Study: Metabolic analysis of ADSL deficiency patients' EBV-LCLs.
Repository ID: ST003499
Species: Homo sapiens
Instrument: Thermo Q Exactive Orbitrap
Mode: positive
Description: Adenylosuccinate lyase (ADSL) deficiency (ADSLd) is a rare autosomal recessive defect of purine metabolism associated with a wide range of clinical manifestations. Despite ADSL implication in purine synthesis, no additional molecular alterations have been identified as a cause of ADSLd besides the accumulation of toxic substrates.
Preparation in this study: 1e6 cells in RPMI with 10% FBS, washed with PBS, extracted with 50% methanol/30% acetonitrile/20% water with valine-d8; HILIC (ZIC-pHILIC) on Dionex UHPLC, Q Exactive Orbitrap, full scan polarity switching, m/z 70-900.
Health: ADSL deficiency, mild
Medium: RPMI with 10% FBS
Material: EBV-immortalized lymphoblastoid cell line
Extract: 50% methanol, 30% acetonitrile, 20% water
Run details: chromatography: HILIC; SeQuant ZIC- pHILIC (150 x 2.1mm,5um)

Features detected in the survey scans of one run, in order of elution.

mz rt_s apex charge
243.981 1108 3.1e5 -
255.063 1108 2.8e5 -
219.930 1108 1.5e5 -
198.923 1108 1.3e5 -
231.099 1108 1.2e5 -
174.896 1108 1.2e5 -
316.815 1108 8.6e4 -
364.964 1109 3.9e5 1
252.049 1109 3.3e5 -
98.984 1109 3.2e5 -
242.042 1109 1.1e5 -
288.007 1109 9.0e4 -
325.177 1111 8.2e5 -
232.040 1111 3.7e5 -
368.958 1111 1.4e5 -
112.931 1111 8.6e4 -
277.095 1112 4.8e5 1
317.115 1112 8.5e4 -
709.934 1113 1.6e5 -
421.173 1115 1.2e5 -
710.221 1118 1.6e5 -
160.181 1120 1.7e5 -
290.884 1120 1.6e5 -
334.874 1120 1.2e5 -
284.867 1120 1.0e5 -
98.984 1123 3.9e5 -
139.050 1126 9.0e4 -
98.984 1127 3.9e5 -
173.078 1127 1.0e5 -
111.067 1127 9.2e4 -
827.921 1129 9.9e4 3
167.101 1129 9.4e4 -
234.918 1131 5.6e5 -
184.073 1131 1.3e5 -
710.364 1131 9.9e4 -
274.910 1132 2.8e5 -
318.900 1132 2.0e5 -
87.092 1132 1.3e5 -
340.882 1132 1.2e5 -
828.590 1132 9.1e4 -
